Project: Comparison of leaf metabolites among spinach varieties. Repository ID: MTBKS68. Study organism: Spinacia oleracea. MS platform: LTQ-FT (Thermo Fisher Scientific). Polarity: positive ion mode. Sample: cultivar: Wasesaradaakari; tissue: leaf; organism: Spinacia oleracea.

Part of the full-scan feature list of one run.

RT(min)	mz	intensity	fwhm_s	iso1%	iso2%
44.66	379.038	3.7e4	35	-	-
44.66	376.042	2.4e4	16	-	-
44.66	378.027	1.4e4	66	-	-
44.66	142.097	1.2e4	16	-	-
44.66	700.492	8.6e3	27	-	-
44.66	780.479	8.5e3	17	-	-
44.66	666.603	7.2e3	22	-	-
44.69	266.232	2.4e4	59	-	-
44.69	780.631	5.8e3	13	-	-
44.69	786.554	5.3e3	11	-	-
44.72	1141.658	9.2e3	26	-	-
44.74	541.282	1.9e4	73	-	-
44.77	754.539	2.8e4	159	-	-
44.77	235.179	2.6e4	29	-	-
44.77	551.853	7.5e3	18	-	-
44.77	143.118	5.6e3	16	-	-
44.80	762.492	2.1e4	27	-	-
44.80	954.592	1.5e4	11	-	-
44.80	878.044	8.7e3	13	-	-
44.80	958.646	8.0e3	24	-	-
44.82	1123.613	5.6e3	13	-	-
44.85	781.495	1.2e4	6	-	-
44.88	235.165	6.5e3	33	-	-
44.90	142.097	1.3e4	19	-	-
44.90	188.018	9.2e3	13	-	-
44.90	723.517	8.9e3	13	-	-
44.90	1103.702	8.5e3	6	-	-
44.90	380.038	6.3e3	21	-	-
44.93	551.352	8.8e3	35	-	-
44.96	392.283	7.0e3	19	-	-
44.96	602.440	3.7e3	10	-	-
44.98	522.355	3.4e4	21	-	-
44.98	390.279	2.4e4	43	-	-
44.98	1101.726	4.8e3	10	-	-
45.01	376.042	2.6e4	14	-	-
45.01	359.076	8.8e3	27	-	-
45.01	954.641	7.2e3	27	-	-
45.04	235.177	1.5e4	22	-	-
45.04	1133.742	1.1e4	68	-	-
45.04	811.381	5.7e3	24	-	-
45.06	784.571	3.9e4	17	-	-
45.06	636.423	1.8e4	27	-	-
45.06	755.542	1.7e4	33	-	-
45.06	390.780	1.6e4	11	-	-
45.09	523.358	8.8e3	11	-	-
45.09	612.207	5.7e3	16	-	-
45.12	394.322	9.6e3	38	-	-
45.12	1118.655	5.9e3	11	-	-
45.14	727.365	6.4e3	8	-	-
45.17	743.542	7.9e3	10	-	-
45.17	300.713	7.8e3	6	-	-
45.17	954.592	5.9e3	10	-	-
45.17	786.577	5.4e3	11	-	-
45.20	834.541	8.9e3	51	-	-
45.20	644.591	7.3e3	24	-	-
45.22	723.517	7.7e3	14	-	-
45.22	786.556	6.3e3	11	-	-
45.28	1101.729	5.8e3	11	-	-
45.30	142.097	1.2e4	22	-	-
45.30	810.399	1.2e4	14	-	-
45.30	541.617	1.1e4	9	-	-
45.30	551.351	8.1e3	14	-	-
45.30	785.621	5.4e3	64	-	-
45.33	394.328	9.7e3	11	-	-
45.33	390.780	9.5e3	14	-	-
45.33	1103.703	9.3e3	74	-	-
45.33	759.574	8.4e3	25	-	-
45.33	810.434	7.1e3	20	-	-
45.33	610.268	5.5e3	53	-	-
45.35	376.030	2.1e4	67	-	-
45.35	810.378	1.3e4	164	-	-
45.35	300.714	1.0e4	35	-	-
45.35	304.641	8.7e3	27	-	-
45.35	666.604	7.3e3	43	-	-
45.38	751.510	4.2e4	59	-	-
45.38	390.286	1.1e4	9	-	-
45.38	599.409	1.0e4	50	-	-
45.38	602.412	1.0e4	40	-	-
45.41	601.435	2.6e4	40	48	-
45.41	390.780	7.2e3	13	-	-
45.43	781.495	8.1e3	19	-	-
45.43	618.424	7.4e3	11	-	-
45.43	608.268	5.1e3	16	-	-
45.46	601.408	2.5e4	41	-	-
45.46	541.281	1.7e4	27	-	-
45.48	660.424	1.3e4	11	-	-
45.48	787.595	8.6e3	73	-	-
45.48	327.271	8.6e3	33	-	-
45.48	117.590	4.6e3	11	-	-
45.48	392.283	4.5e3	11	-	-
45.51	1125.685	9.0e3	64	-	-
45.51	392.294	7.8e3	31	-	-
45.51	390.787	6.5e3	78	-	-
45.54	188.019	7.0e3	16	-	-
45.54	1111.127	6.6e3	22	-	-
45.54	540.597	6.6e3	29	82	-
45.56	143.118	6.7e3	25	-	-
45.56	1101.631	5.2e3	17	-	-
45.59	723.517	7.5e3	42	-	-
45.59	615.489	3.5e3	8	-	-
45.62	603.432	2.7e4	49	-	-
45.64	784.601	2.2e4	21	-	-
45.64	622.274	1.4e4	33	-	-
45.64	391.289	5.9e3	19	-	-
45.64	975.545	5.1e3	17	-	-
45.67	583.414	2.4e4	10	45	-
45.67	376.031	1.7e4	91	-	-
45.67	785.574	1.5e4	35	-	-
45.67	601.443	8.4e3	33	-	-
45.67	781.494	6.7e3	11	-	-
45.67	143.118	6.3e3	23	-	-
45.67	189.018	6.2e3	33	-	-
45.69	469.354	2.5e4	140	-	-
45.69	188.020	8.0e3	19	-	-
45.72	551.424	1.2e4	21	-	-
45.72	786.609	3.3e3	11	-	-
45.75	236.184	3.6e4	10	-	-
45.75	650.439	1.4e4	29	-	-
45.75	1495.691	1.3e4	90	-	-
45.75	810.880	1.2e4	119	-	-
45.75	390.284	5.2e3	29	-	-
45.75	601.389	4.8e3	16	-	-
45.78	470.357	1.2e4	45	-	-
45.80	810.451	4.6e3	13	-	-
45.80	378.046	3.5e3	23	-	-
45.83	390.279	1.3e4	20	-	-
45.83	781.574	1.2e4	31	-	-
45.83	743.542	6.3e3	8	-	-
45.83	380.041	4.9e3	15	-	-
45.86	142.097	1.1e4	65	-	-
45.89	811.920	1.4e4	34	-	-
45.89	711.496	1.2e4	143	-	-
45.91	541.616	8.2e3	10	-	-
45.91	540.956	7.4e3	20	-	-
45.94	338.341	4.5e3	15	-	-
45.97	938.592	6.7e3	8	-	-
46.00	785.606	7.6e3	7	-	-
46.00	780.492	6.9e3	12	-	-
46.02	1118.660	5.2e3	23	-	-
46.05	785.574	1.4e4	22	-	-
46.11	266.232	1.6e4	7	-	-
46.11	394.321	7.6e3	10	-	-
46.11	712.499	6.4e3	39	-	-
46.13	785.624	5.7e3	10	-	-
46.13	956.622	5.4e3	12	-	-
46.13	1118.759	4.9e3	17	-	-
46.13	644.592	4.6e3	21	-	-
46.16	622.275	7.6e3	25	-	-
46.16	235.165	6.6e3	5	-	-
46.16	188.021	6.0e3	12	-	-
46.16	551.853	5.8e3	26	-	-
46.16	716.498	4.4e3	17	-	-
46.22	729.526	1.3e4	40	-	-
46.22	553.261	7.6e3	21	-	-
46.24	327.271	7.7e3	41	-	-
46.24	188.019	7.7e3	38	-	-
46.24	391.268	5.2e3	15	-	-
46.27	391.286	1.9e4	41	-	-
46.27	810.434	5.7e3	30	-	-
46.27	614.486	5.5e3	10	-	-
46.27	280.248	5.2e3	15	-	-
46.33	810.901	1.7e4	13	-	-
46.33	540.598	8.6e3	8	-	-
46.35	746.569	9.6e3	44	-	-
46.38	727.363	8.5e3	57	-	-
46.38	610.303	6.6e3	30	-	-
46.38	811.382	6.2e3	13	-	-
46.38	380.024	4.8e3	28	-	-
46.41	394.327	7.9e3	33	-	-
46.46	551.351	8.9e3	45	-	-
46.49	565.404	4.1e4	11	50	-
46.49	391.286	2.8e4	16	39	-
46.49	338.342	1.1e4	62	-	-
46.52	786.578	7.0e3	29	-	-
46.55	785.606	5.3e3	11	-	-
46.57	391.788	1.0e4	19	-	-
46.57	143.118	7.2e3	19	-	-
46.60	728.523	2.2e4	124	-	-
46.60	188.019	9.1e3	34	-	-
46.60	644.592	7.2e3	29	-	-
46.60	260.861	5.5e3	10	-	-
46.60	189.018	5.2e3	15	-	-
46.63	376.042	2.3e4	10	-	-
46.68	1111.129	1.1e4	21	-	-
46.68	300.716	5.9e3	16	-	-
46.71	1072.573	1.1e4	11	-	-
46.71	540.599	3.2e3	16	-	-
46.73	1071.904	1.9e4	13	-	-
46.73	601.444	9.7e3	34	-	-
46.76	236.184	3.3e4	10	-	-
46.76	1072.238	1.8e4	14	-	-
46.76	410.762	1.3e4	57	-	-
46.76	810.399	1.2e4	37	-	-
46.76	300.714	1.1e4	39	-	-
46.76	143.118	7.3e3	23	-	-
46.79	601.435	2.7e4	38	58	-
46.79	599.410	2.1e4	40	26	-
46.79	717.504	4.1e3	18	-	-
46.79	300.718	3.1e3	18	-	-
46.81	755.542	6.3e3	15	-	-
